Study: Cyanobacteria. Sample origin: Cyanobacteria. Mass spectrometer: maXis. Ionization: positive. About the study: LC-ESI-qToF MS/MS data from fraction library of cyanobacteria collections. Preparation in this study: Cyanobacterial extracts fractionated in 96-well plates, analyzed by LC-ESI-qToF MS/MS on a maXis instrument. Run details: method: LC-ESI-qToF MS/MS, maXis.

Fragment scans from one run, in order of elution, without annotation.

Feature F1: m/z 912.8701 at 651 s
198.9580 = 10; 226.9497 = 9; 242.9220 = 6; 255.2918 = 6; 327.1505 = 6; 368.8080 = 6; 380.8417 = 7; 430.9171 = 10; 434.8794 = 6; 441.2891 = 10; 459.8705 = 6; 471.2421 = 6; 480.5554 = 6; 490.9516 = 6; 492.5435 = 17; 492.9116 = 6; 494.5642 = 100; 494.6586 = 6; 495.5683 = 51; 498.3885 = 7; 538.3168 = 6; 618.2026 = 6; 619.3264 = 6; 675.5581 = 6; 700.5069 = 6; 749.3841 = 8; 781.4466 = 6; 839.8453 = 6

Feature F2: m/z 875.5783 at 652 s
226.9519 = 6; 252.8712 = 2; 414.7801 = 2; 441.2982 = 17; 442.3048 = 6; 443.3092 = 3; 453.2939 = 8; 454.3015 = 3; 455.3130 = 8; 456.8458 = 3; 457.2717 = 100; 458.2747 = 34; 459.2723 = 15; 460.2780 = 6; 462.8546 = 2

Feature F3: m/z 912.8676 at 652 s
140.8899 = 6; 158.9597 = 8; 226.9521 = 22; 257.2418 = 6; 268.3044 = 6; 268.9732 = 7; 415.1646 = 7; 420.3269 = 7; 429.2901 = 7; 441.2902 = 9; 442.3093 = 12; 478.5332 = 7; 492.5423 = 10; 493.3442 = 7; 494.5659 = 100; 495.5671 = 48; 496.5665 = 14; 497.1230 = 6; 498.9020 = 9; 504.8299 = 8; 507.1466 = 6; 542.7685 = 7; 703.8826 = 7; 713.3239 = 6; 749.4031 = 9; 774.7734 = 6; 776.8356 = 7; 845.4730 = 6

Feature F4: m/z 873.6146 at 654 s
133.9837 = 4; 226.9496 = 14; 288.9298 = 5; 315.1568 = 4; 318.8696 = 5; 363.9316 = 4; 420.8695 = 6; 430.9112 = 6; 439.5195 = 4; 441.2970 = 56; 441.4041 = 6; 442.3009 = 11; 443.3028 = 10; 452.4858 = 6; 453.2993 = 16; 454.2968 = 6; 455.3125 = 53; 456.3159 = 27; 456.8492 = 5; 457.2718 = 100; 458.2745 = 24; 458.3436 = 6; 458.3863 = 5; 459.2704 = 11; 479.8574 = 4; 482.3152 = 4; 765.4882 = 4; 869.5464 = 5

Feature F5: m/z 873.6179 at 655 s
184.8869 = 4; 216.9351 = 4; 315.1540 = 6; 362.9198 = 4; 382.8329 = 5; 424.3104 = 5; 430.9131 = 10; 440.4993 = 4; 440.5298 = 5; 441.2982 = 100; 442.2983 = 41; 443.3043 = 8; 452.5138 = 4; 453.2988 = 39; 454.3009 = 5; 455.3116 = 82; 456.3187 = 28; 457.2711 = 62; 458.2739 = 24; 458.3155 = 8; 459.2795 = 6; 459.3898 = 5; 460.2834 = 4; 475.3164 = 4; 536.5770 = 4; 566.8969 = 9; 599.8864 = 4; 871.6005 = 4

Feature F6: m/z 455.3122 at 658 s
175.0163 = 3; 184.8876 = 4; 185.0116 = 4; 201.1963 = 5; 229.2506 = 4; 252.8776 = 4; 315.1622 = 6; 320.8628 = 4; 397.1517 = 3; 452.4733 = 5; 453.2973 = 20; 453.4905 = 8; 453.7961 = 5; 455.3134 = 100

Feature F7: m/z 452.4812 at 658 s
141.9906 = 17; 175.0117 = 17; 184.8871 = 26; 190.9797 = 16; 200.2021 = 28; 228.2271 = 16; 261.0161 = 17; 287.1182 = 20; 304.8606 = 17; 315.1453 = 13; 316.1639 = 17; 339.9051 = 16; 346.7905 = 19; 348.1372 = 25; 352.8060 = 17; 388.8461 = 21; 407.1980 = 17; 412.4036 = 16; 450.2753 = 15; 450.5069 = 12; 450.7569 = 18; 452.4856 = 100

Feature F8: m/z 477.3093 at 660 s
196.9950 = 42; 203.0639 = 32; 254.2816 = 34; 256.3016 = 37; 274.1851 = 32; 277.1758 = 39; 308.8840 = 37; 366.8995 = 32; 384.6656 = 35; 441.2958 = 29; 456.8370 = 30; 474.3142 = 34; 474.3524 = 30; 474.4754 = 98; 475.3245 = 100; 475.4168 = 31; 475.4638 = 41; 475.8029 = 38; 477.3041 = 95

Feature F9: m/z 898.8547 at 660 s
158.9647 = 15; 226.9537 = 18; 308.8910 = 8; 315.1595 = 8; 327.1795 = 7; 405.9016 = 7; 418.7777 = 15; 441.2981 = 18; 442.2986 = 15; 462.5036 = 10; 466.5334 = 43; 467.5388 = 31; 468.5501 = 11; 471.3114 = 9; 480.5513 = 100; 481.5499 = 30; 482.2995 = 9; 482.5549 = 25; 482.7484 = 9; 489.7838 = 9; 496.3335 = 10; 544.0491 = 10; 566.8846 = 8; 692.7415 = 8; 803.7535 = 8; 827.6849 = 15; 838.8192 = 8; 863.0819 = 9

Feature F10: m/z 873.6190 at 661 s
226.9513 = 2; 315.1550 = 2; 438.5018 = 4; 441.2981 = 91; 442.3011 = 20; 443.3053 = 4; 455.3136 = 100; 456.3160 = 30; 457.2735 = 3; 457.3214 = 4; 458.2729 = 3; 873.6227 = 2

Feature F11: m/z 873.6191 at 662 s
438.5030 = 4; 441.2982 = 81; 442.3019 = 20; 443.3044 = 3; 455.3141 = 100; 456.3170 = 23; 457.2719 = 3; 457.3208 = 3; 873.6276 = 2

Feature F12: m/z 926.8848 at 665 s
158.9637 = 6; 226.9538 = 10; 253.8786 = 8; 325.9026 = 6; 342.2242 = 7; 362.9283 = 12; 386.8743 = 8; 431.9210 = 7; 442.3007 = 13; 447.9019 = 9; 455.3130 = 10; 494.5664 = 100; 494.9332 = 8; 495.3052 = 6; 495.4027 = 6; 495.5678 = 34; 496.5706 = 15; 497.5314 = 7; 551.2265 = 7; 634.8669 = 6; 648.5758 = 6; 904.4919 = 7; 921.9040 = 7; 922.0101 = 12; 923.0120 = 27; 923.7151 = 7; 924.0141 = 9; 925.0189 = 11

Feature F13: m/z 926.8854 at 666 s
226.9526 = 8; 262.9391 = 4; 307.1653 = 3; 312.0226 = 2; 424.3475 = 3; 430.9078 = 3; 433.9336 = 2; 441.2909 = 7; 442.3055 = 4; 455.3166 = 5; 456.3176 = 5; 468.0331 = 3; 489.8542 = 2; 492.3418 = 2; 494.5645 = 100; 494.7029 = 2; 495.5713 = 28; 496.5747 = 4; 510.3183 = 3; 626.8583 = 3; 647.9523 = 2; 787.8760 = 4; 878.7087 = 3; 920.8828 = 3; 922.0217 = 7; 923.0073 = 14; 923.8531 = 2; 924.0111 = 6

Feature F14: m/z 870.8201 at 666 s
171.0045 = 3; 226.9505 = 3; 315.1557 = 4; 430.9095 = 2; 438.5033 = 17; 439.5060 = 5; 441.2971 = 92; 442.3003 = 19; 443.3048 = 4; 455.3127 = 100; 456.3154 = 28; 457.3170 = 3; 702.8700 = 2

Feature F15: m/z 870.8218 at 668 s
158.9638 = 2; 226.9506 = 7; 315.1594 = 2; 388.8459 = 3; 438.5012 = 22; 439.5060 = 6; 440.5056 = 4; 441.2961 = 80; 442.3015 = 23; 443.3030 = 3; 444.3216 = 2; 455.3137 = 100; 456.3177 = 24; 457.3239 = 3; 482.3154 = 2; 867.5677 = 2

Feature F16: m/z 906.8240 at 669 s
158.9698 = 11; 226.9527 = 55; 301.1809 = 11; 362.9250 = 21; 362.9984 = 11; 430.9143 = 16; 441.3158 = 11; 455.3090 = 37; 456.3144 = 18; 456.8962 = 11; 469.3369 = 16; 470.3310 = 13; 471.2898 = 100; 471.3750 = 16; 472.2876 = 37; 473.2868 = 30; 480.5514 = 28; 494.5749 = 21; 498.9006 = 26; 498.9445 = 14; 528.6813 = 12; 566.8870 = 15; 634.8723 = 29; 635.8820 = 12; 702.8615 = 25; 770.8552 = 33; 903.6241 = 12; 904.5711 = 11

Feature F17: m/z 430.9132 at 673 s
90.9775 = 3; 117.0853 = 4; 121.0399 = 6; 127.1487 = 14; 141.1655 = 16; 142.1603 = 4; 149.0233 = 42; 158.9623 = 18; 167.0400 = 4; 226.9523 = 100; 227.9554 = 7; 228.9518 = 4; 235.0363 = 4; 252.8754 = 5; 275.1644 = 5; 289.1780 = 12; 294.9397 = 5; 295.9398 = 4; 296.9439 = 3; 307.1925 = 6; 322.9772 = 4; 330.2647 = 4; 362.1835 = 4; 362.9212 = 5; 389.9574 = 3; 428.2400 = 4; 428.3046 = 5; 429.3121 = 11

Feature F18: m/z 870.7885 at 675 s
158.9689 = 12; 193.0231 = 6; 226.9509 = 42; 227.9533 = 6; 288.9149 = 6; 294.9339 = 11; 326.7977 = 6; 331.1188 = 6; 369.8369 = 9; 380.1660 = 6; 382.1478 = 6; 425.7918 = 6; 430.9089 = 16; 437.8895 = 8; 438.5018 = 86; 439.5054 = 32; 440.5103 = 20; 441.2971 = 71; 442.2992 = 31; 455.3120 = 100; 456.3209 = 28; 498.9108 = 7; 566.8868 = 10; 693.7800 = 8; 719.8341 = 6; 727.8181 = 8; 743.3970 = 6; 828.9903 = 6

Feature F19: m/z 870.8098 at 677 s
158.9634 = 12; 226.9528 = 24; 252.8806 = 8; 267.1287 = 9; 291.8555 = 8; 315.1523 = 12; 344.1488 = 8; 347.8622 = 9; 362.9387 = 9; 388.8576 = 8; 404.9556 = 9; 425.4962 = 8; 430.9176 = 26; 438.5016 = 79; 439.1441 = 8; 439.5055 = 41; 440.5066 = 11; 441.2982 = 100; 442.3006 = 36; 452.5298 = 9; 455.3120 = 99; 456.3177 = 28; 457.3301 = 13; 498.8948 = 12; 566.8840 = 16; 702.8737 = 8; 736.7752 = 11; 771.2702 = 10

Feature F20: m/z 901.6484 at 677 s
158.9652 = 11; 226.9519 = 21; 227.9505 = 8; 343.2007 = 7; 362.9331 = 20; 430.9120 = 15; 435.8597 = 10; 453.5374 = 10; 455.3139 = 100; 456.3163 = 22; 456.8401 = 7; 457.3178 = 10; 464.9124 = 7; 466.5328 = 50; 467.5361 = 9; 468.5368 = 11; 469.3305 = 87; 469.4048 = 8; 470.3316 = 44; 471.2887 = 19; 471.3350 = 19; 498.9058 = 8; 566.8965 = 9; 634.8972 = 14; 770.8421 = 9; 837.5746 = 9; 844.5474 = 8; 898.5743 = 8

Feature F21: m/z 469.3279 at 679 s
116.0517 = 1; 126.1333 = 1; 162.9722 = 1; 170.9206 = 1; 172.1114 = 1; 177.1194 = 1; 226.9570 = 1; 228.9523 = 1; 315.1101 = 1; 329.1728 = 3; 333.8264 = 1; 351.2599 = 1; 352.8035 = 1; 366.4156 = 1; 378.3795 = 1; 383.2656 = 1; 415.2174 = 1; 450.9893 = 1; 465.5478 = 1; 465.8441 = 1; 465.9027 = 1; 466.3262 = 1; 466.5354 = 31; 466.8167 = 2; 467.3160 = 2; 467.5385 = 23; 467.7888 = 1; 469.3300 = 100

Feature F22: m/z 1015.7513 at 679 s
158.9622 = 10; 173.0505 = 9; 226.9499 = 22; 277.0764 = 6; 362.9131 = 6; 447.8964 = 6; 455.3124 = 100; 456.3120 = 20; 457.3239 = 10; 480.5426 = 6; 494.5653 = 10; 495.2523 = 7; 495.5648 = 6; 498.9022 = 10; 510.7818 = 7; 558.8323 = 8; 583.4304 = 8; 584.4322 = 15; 584.4803 = 9; 585.4238 = 6; 585.5201 = 9; 728.8093 = 6; 736.8559 = 6; 738.8625 = 6; 780.7684 = 6; 856.7379 = 6; 964.6675 = 6; 1012.6012 = 6

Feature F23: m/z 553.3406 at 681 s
122.0560 = 3; 128.9497 = 3; 226.9480 = 4; 243.9407 = 3; 268.3020 = 3; 330.1781 = 3; 336.9319 = 4; 353.1275 = 2; 381.0362 = 4; 420.8944 = 2; 435.3197 = 2; 441.2160 = 11; 442.2170 = 5; 443.2158 = 4; 455.3142 = 16; 456.3125 = 12; 457.3057 = 5; 464.8695 = 2; 497.0625 = 3; 497.2796 = 100; 498.2816 = 41; 499.2861 = 12; 500.8222 = 3; 509.0335 = 2; 534.4128 = 3; 538.3541 = 3; 550.5900 = 4; 553.3422 = 4

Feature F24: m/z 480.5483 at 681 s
141.1594 = 4; 149.0247 = 7; 167.0372 = 4; 242.2836 = 7; 254.2848 = 5; 267.9623 = 5; 296.3272 = 5; 313.0889 = 4; 315.1490 = 4; 350.2050 = 5; 441.2963 = 11; 442.3008 = 5; 478.3132 = 5; 480.5490 = 100

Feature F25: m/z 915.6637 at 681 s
158.9634 = 7; 226.9533 = 26; 255.2474 = 7; 273.1381 = 7; 285.1688 = 7; 314.7463 = 7; 321.9588 = 8; 336.9305 = 7; 352.8396 = 8; 388.3635 = 6; 430.8299 = 7; 430.9212 = 7; 431.9129 = 8; 455.3418 = 7; 466.5268 = 13; 467.5345 = 7; 467.5544 = 8; 469.3295 = 100; 469.5028 = 8; 470.3306 = 19; 471.2942 = 11; 480.5502 = 23; 481.5504 = 11; 485.3091 = 11; 493.2788 = 7; 494.5712 = 16; 789.9916 = 10; 911.6093 = 7

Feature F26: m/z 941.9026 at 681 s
158.9656 = 9; 226.9512 = 26; 227.9579 = 6; 296.9440 = 5; 351.0175 = 6; 362.9212 = 11; 430.9110 = 6; 438.5023 = 7; 442.8602 = 6; 455.3237 = 6; 463.1846 = 7; 469.0673 = 6; 494.5650 = 100; 495.5658 = 43; 496.5723 = 25; 498.9564 = 5; 499.6115 = 6; 508.5685 = 5; 524.8190 = 5; 532.2479 = 6; 566.8823 = 6; 634.8625 = 12; 702.8957 = 6; 709.7776 = 6; 740.3836 = 6; 770.8839 = 6; 771.9121 = 6; 939.6245 = 8

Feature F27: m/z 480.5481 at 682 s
127.1502 = 5; 158.9622 = 5; 228.2699 = 5; 242.2836 = 4; 243.9394 = 5; 256.3018 = 5; 269.2965 = 5; 279.9829 = 5; 343.8833 = 5; 345.2651 = 4; 431.2679 = 4; 441.3011 = 7; 447.0544 = 4; 478.2765 = 5; 478.4890 = 5; 480.5495 = 100

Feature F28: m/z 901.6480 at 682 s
101.0572 = 6; 170.9935 = 5; 201.9650 = 5; 226.9520 = 12; 288.9130 = 10; 329.1757 = 6; 330.1926 = 6; 362.9289 = 8; 368.3515 = 7; 430.9110 = 7; 447.8965 = 5; 452.5162 = 17; 455.3137 = 79; 456.3161 = 29; 456.8709 = 5; 457.3212 = 7; 457.3518 = 10; 466.5277 = 17; 467.5361 = 7; 469.3284 = 100; 470.3305 = 16; 471.3375 = 9; 471.8821 = 5; 498.8955 = 7; 606.5351 = 5; 628.8785 = 6; 769.4865 = 6; 899.5786 = 6

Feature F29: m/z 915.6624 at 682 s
158.9667 = 17; 206.8765 = 6; 226.9534 = 12; 242.9222 = 6; 276.2058 = 5; 337.8532 = 5; 378.8288 = 5; 389.2505 = 6; 399.2089 = 5; 414.2325 = 5; 444.8730 = 6; 466.5277 = 18; 468.5309 = 5; 469.3286 = 100; 470.3344 = 41; 471.2852 = 6; 471.3315 = 14; 480.5483 = 14; 481.5504 = 6; 494.5562 = 8; 495.5605 = 6; 578.8737 = 6; 666.4280 = 5; 677.8367 = 6; 719.8776 = 5; 839.7593 = 6; 911.7497 = 5; 912.5913 = 10

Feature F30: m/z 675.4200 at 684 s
107.9683 = 7; 146.1156 = 18; 147.1220 = 8; 203.0327 = 10; 226.9529 = 16; 256.3041 = 7; 268.9634 = 10; 278.9281 = 8; 287.0978 = 7; 321.8587 = 6; 349.2521 = 9; 365.0909 = 6; 404.9278 = 10; 419.1851 = 7; 438.1397 = 7; 456.3264 = 6; 495.2566 = 8; 498.8997 = 7; 528.7958 = 7; 541.3552 = 8; 567.7696 = 8; 578.7250 = 6; 590.2928 = 6; 642.8961 = 7; 644.8859 = 8; 672.4012 = 8; 673.5037 = 7; 675.4202 = 100

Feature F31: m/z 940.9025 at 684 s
139.0743 = 4; 158.9632 = 5; 226.9520 = 25; 228.0286 = 4; 277.1746 = 4; 284.9133 = 5; 312.8811 = 4; 343.0975 = 4; 362.9258 = 9; 389.2975 = 4; 398.9464 = 4; 429.6944 = 5; 430.9172 = 7; 455.2995 = 6; 494.2737 = 4; 494.4065 = 5; 494.5651 = 100; 495.5676 = 54; 496.5714 = 13; 496.6750 = 4; 498.9129 = 6; 550.7640 = 4; 588.5436 = 4; 634.8790 = 9; 666.8046 = 4; 702.8489 = 9; 810.8847 = 4; 938.8140 = 4

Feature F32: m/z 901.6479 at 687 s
158.9637 = 12; 166.0790 = 8; 226.9495 = 58; 226.9784 = 13; 230.9230 = 9; 283.3164 = 8; 294.9475 = 10; 362.9284 = 43; 362.9680 = 11; 430.9107 = 17; 447.9010 = 8; 452.5109 = 20; 455.3138 = 100; 456.3132 = 37; 457.3217 = 16; 469.3306 = 88; 470.3303 = 26; 498.9061 = 15; 524.8350 = 9; 566.9000 = 11; 634.8719 = 21; 685.8817 = 8; 702.8582 = 12; 705.9645 = 12; 762.8241 = 8; 769.8008 = 8; 770.8480 = 20; 897.5793 = 8

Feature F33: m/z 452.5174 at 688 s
169.1636 = 10; 228.9553 = 9; 297.2185 = 7; 352.8190 = 6; 383.3124 = 8; 408.4601 = 11; 413.2731 = 7; 415.2094 = 8; 450.5037 = 6; 452.5192 = 100

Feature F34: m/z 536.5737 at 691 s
180.8900 = 4; 184.9006 = 3; 200.8689 = 3; 200.9451 = 3; 220.9375 = 4; 256.2635 = 4; 280.3027 = 4; 284.2958 = 10; 310.8425 = 3; 318.7952 = 4; 322.3445 = 3; 324.3273 = 4; 326.9636 = 4; 329.1791 = 4; 336.3221 = 3; 398.3995 = 3; 400.9048 = 5; 404.4233 = 5; 441.2825 = 4; 469.2009 = 3; 469.3316 = 28; 470.3358 = 8; 493.2522 = 4; 533.5517 = 4; 533.8245 = 4; 534.3624 = 6; 534.5733 = 7; 536.5746 = 100

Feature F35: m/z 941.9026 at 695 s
128.9518 = 8; 132.0463 = 7; 132.9810 = 7; 158.9729 = 7; 165.0520 = 8; 184.8950 = 6; 226.1120 = 7; 226.9521 = 35; 243.9405 = 6; 277.1549 = 7; 336.9353 = 7; 362.9217 = 18; 402.3763 = 10; 403.3799 = 10; 415.9637 = 7; 432.9058 = 6; 463.3598 = 7; 464.9034 = 6; 492.3416 = 10; 494.5653 = 100; 495.5686 = 48; 496.5614 = 9; 498.9002 = 6; 526.8201 = 6; 610.7131 = 8; 666.8333 = 7; 691.7056 = 6; 770.8404 = 9

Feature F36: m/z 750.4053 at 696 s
158.9660 = 11; 213.1613 = 8; 226.9518 = 11; 239.1799 = 6; 362.9239 = 5; 420.7921 = 7; 420.8983 = 6; 430.9098 = 13; 454.8394 = 6; 455.2979 = 7; 456.8664 = 9; 492.7791 = 6; 494.5665 = 5; 634.8769 = 9; 662.2620 = 6; 663.8251 = 6; 693.2719 = 8; 695.3383 = 10; 708.9714 = 8; 709.3810 = 100; 709.5068 = 7; 710.3795 = 32; 711.3788 = 54; 712.3833 = 28; 746.8486 = 9; 747.8519 = 21; 748.5127 = 7; 748.8543 = 11

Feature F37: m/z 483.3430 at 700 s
136.0304 = 2; 149.1292 = 3; 172.1187 = 3; 186.9524 = 3; 226.9514 = 5; 229.2415 = 2; 230.2522 = 2; 240.2679 = 3; 257.3089 = 3; 268.2980 = 2; 297.0881 = 2; 325.2097 = 2; 329.1722 = 2; 369.1868 = 3; 382.4167 = 3; 427.3091 = 3; 430.9290 = 3; 441.2993 = 4; 442.3031 = 4; 452.2879 = 3; 477.7297 = 3; 480.3440 = 3; 480.5484 = 71; 480.7608 = 3; 481.3015 = 3; 481.5511 = 66; 481.8114 = 3; 483.3443 = 100

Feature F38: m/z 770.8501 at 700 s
158.9648 = 32; 191.0292 = 6; 197.9768 = 6; 226.9528 = 100; 226.9870 = 8; 243.9470 = 6; 294.9377 = 6; 335.2353 = 9; 362.9273 = 32; 363.9396 = 6; 369.1601 = 6; 378.9101 = 6; 390.8543 = 6; 430.0123 = 7; 430.9175 = 28; 431.9224 = 10; 459.3161 = 6; 472.8987 = 6; 473.0891 = 6; 498.8994 = 20; 499.8945 = 9; 541.3647 = 6; 566.8843 = 15; 566.9923 = 10; 567.8962 = 6; 588.9302 = 6; 634.8731 = 6; 707.4676 = 6

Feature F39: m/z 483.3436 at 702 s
109.9692 = 3; 158.9598 = 2; 226.9494 = 3; 232.1346 = 2; 280.8996 = 3; 306.2279 = 3; 312.0861 = 3; 326.2227 = 2; 354.8877 = 3; 416.1996 = 2; 419.0346 = 2; 436.1342 = 2; 441.3069 = 2; 445.4232 = 2; 448.6804 = 3; 449.9630 = 2; 465.5351 = 2; 467.8225 = 2; 477.2499 = 2; 479.6967 = 2; 480.2199 = 5; 480.4032 = 2; 480.4599 = 2; 480.5493 = 73; 481.2589 = 2; 481.5532 = 61; 481.8176 = 2; 483.3431 = 100

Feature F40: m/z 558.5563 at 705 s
158.9645 = 2; 200.9507 = 5; 216.9169 = 3; 226.9572 = 6; 227.1698 = 3; 288.9209 = 4; 352.7796 = 3; 352.8983 = 4; 354.8902 = 4; 354.9212 = 3; 356.9203 = 6; 360.8969 = 2; 362.9138 = 3; 422.8729 = 3; 424.9124 = 3; 460.4385 = 2; 463.2658 = 3; 472.9158 = 3; 498.3797 = 3; 502.7437 = 3; 523.2950 = 3; 555.3700 = 4; 555.4684 = 2; 555.8343 = 2; 555.8765 = 2; 556.3544 = 5; 556.5594 = 3; 558.5567 = 100

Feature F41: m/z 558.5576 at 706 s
153.8473 = 8; 218.9184 = 5; 226.9449 = 5; 226.9621 = 13; 264.1899 = 6; 300.2942 = 6; 389.2664 = 6; 415.2461 = 5; 430.9261 = 6; 484.3402 = 7; 491.3315 = 6; 526.3550 = 5; 535.1542 = 7; 555.8771 = 6; 556.3500 = 4; 556.4700 = 6; 556.5587 = 6; 556.8489 = 6; 558.5548 = 100

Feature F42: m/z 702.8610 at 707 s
90.9776 = 10; 133.0869 = 8; 158.9659 = 30; 177.1195 = 9; 212.2385 = 10; 226.9530 = 81; 228.9603 = 10; 265.9579 = 10; 294.9446 = 12; 356.2915 = 11; 359.1637 = 10; 362.9248 = 42; 362.9560 = 22; 400.8412 = 9; 430.9162 = 100; 475.2954 = 9; 478.9691 = 8; 485.8849 = 9; 498.9015 = 22; 533.6635 = 10; 566.8901 = 19; 567.9219 = 9; 633.4040 = 8; 634.8907 = 13; 698.9856 = 22; 700.0548 = 10; 700.5760 = 9; 701.2982 = 8

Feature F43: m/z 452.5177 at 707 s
158.9636 = 5; 179.9972 = 8; 180.9892 = 7; 187.0360 = 22; 228.2663 = 7; 242.2778 = 7; 242.9844 = 8; 255.2794 = 8; 261.0323 = 9; 268.8559 = 8; 269.2673 = 10; 312.7968 = 7; 320.8742 = 7; 346.2201 = 7; 362.9343 = 7; 386.8551 = 9; 394.7360 = 8; 405.0923 = 8; 413.2652 = 8; 443.4512 = 10; 449.3933 = 10; 450.3136 = 9; 450.4698 = 9; 452.5183 = 100

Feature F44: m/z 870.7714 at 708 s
158.9638 = 15; 215.1014 = 7; 226.9520 = 100; 268.2004 = 11; 298.9748 = 8; 308.9613 = 9; 311.9175 = 9; 354.8804 = 7; 362.9213 = 15; 390.3354 = 12; 430.9150 = 26; 446.2976 = 8; 498.9010 = 15; 556.7817 = 8; 566.8895 = 16; 567.8699 = 9; 636.8954 = 8; 663.3544 = 8; 685.5334 = 8; 702.8635 = 8; 702.9333 = 8; 732.4823 = 10; 738.8903 = 8; 800.6484 = 8; 831.2742 = 10; 867.6287 = 10; 868.5631 = 8; 870.7833 = 8

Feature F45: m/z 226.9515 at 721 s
90.9851 = 7; 102.1003 = 6; 114.0896 = 9; 115.9627 = 4; 124.1251 = 6; 137.9663 = 8; 139.9889 = 6; 143.9593 = 6; 152.1141 = 6; 155.9577 = 8; 158.9637 = 100; 161.9726 = 8; 180.9838 = 8; 224.1531 = 11; 225.1047 = 7; 225.1268 = 11

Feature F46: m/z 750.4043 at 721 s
226.9519 = 3; 653.3129 = 2; 654.3245 = 2; 693.3546 = 3; 694.3504 = 4; 695.3437 = 4; 709.3811 = 100; 710.3846 = 57; 711.3809 = 55; 712.3799 = 23; 713.3712 = 6; 746.8414 = 2; 750.4097 = 3

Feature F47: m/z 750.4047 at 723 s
693.3472 = 6; 694.3523 = 3; 695.3453 = 2; 709.3804 = 100; 710.3839 = 40; 711.3805 = 56; 712.3812 = 21; 713.3857 = 4

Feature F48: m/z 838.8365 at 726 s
90.9795 = 8; 128.1126 = 7; 156.9835 = 6; 158.9656 = 18; 226.9523 = 100; 227.9503 = 11; 228.9566 = 7; 290.2429 = 6; 291.1862 = 6; 292.1619 = 6; 294.9357 = 7; 352.8098 = 6; 362.9273 = 13; 383.3788 = 7; 430.9154 = 14; 496.9326 = 7; 498.8986 = 10; 499.9052 = 9; 566.8873 = 39; 634.8793 = 12; 655.2130 = 16; 701.5035 = 9; 702.8589 = 24; 770.8417 = 8; 773.6774 = 7; 798.2985 = 6; 835.5429 = 7; 838.8395 = 8

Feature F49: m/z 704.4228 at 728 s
90.9814 = 7; 146.1161 = 8; 147.1184 = 10; 158.9627 = 20; 226.9525 = 72; 226.9796 = 9; 227.9556 = 11; 267.0972 = 10; 289.0981 = 37; 290.1045 = 12; 292.0154 = 13; 294.9421 = 8; 345.1598 = 44; 346.1599 = 12; 361.1360 = 15; 362.9257 = 29; 379.1621 = 7; 394.8506 = 7; 401.2237 = 20; 402.2269 = 9; 417.2080 = 11; 424.1675 = 7; 430.9131 = 54; 498.9091 = 14; 511.1644 = 7; 566.8840 = 8; 591.3879 = 8; 704.4253 = 100

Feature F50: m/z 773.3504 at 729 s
147.1145 = 10; 158.9657 = 30; 190.1663 = 8; 226.9510 = 75; 227.9534 = 9; 233.9135 = 7; 294.9437 = 9; 345.1602 = 18; 360.9438 = 13; 362.9270 = 19; 368.3916 = 7; 401.2232 = 8; 417.0130 = 38; 417.0606 = 7; 430.9159 = 17; 431.9137 = 13; 441.2948 = 9; 472.0591 = 7; 473.0731 = 43; 474.0800 = 11; 474.1439 = 8; 498.9026 = 22; 549.0964 = 10; 566.8807 = 11; 634.8788 = 10; 635.8884 = 11; 702.8652 = 8; 773.3569 = 100

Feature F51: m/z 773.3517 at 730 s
76.1040 = 3; 147.1188 = 4; 158.9648 = 15; 226.9511 = 42; 228.9567 = 4; 267.8679 = 2; 294.9365 = 4; 345.1600 = 3; 360.9489 = 11; 362.9281 = 17; 417.0105 = 11; 418.0125 = 3; 430.9120 = 25; 431.9203 = 3; 432.9186 = 4; 473.0692 = 15; 474.0815 = 3; 494.5720 = 3; 498.9013 = 35; 500.9057 = 4; 529.1405 = 3; 549.1038 = 4; 566.8856 = 25; 634.8774 = 10; 635.8682 = 3; 702.8633 = 7; 770.8472 = 3; 773.3554 = 100
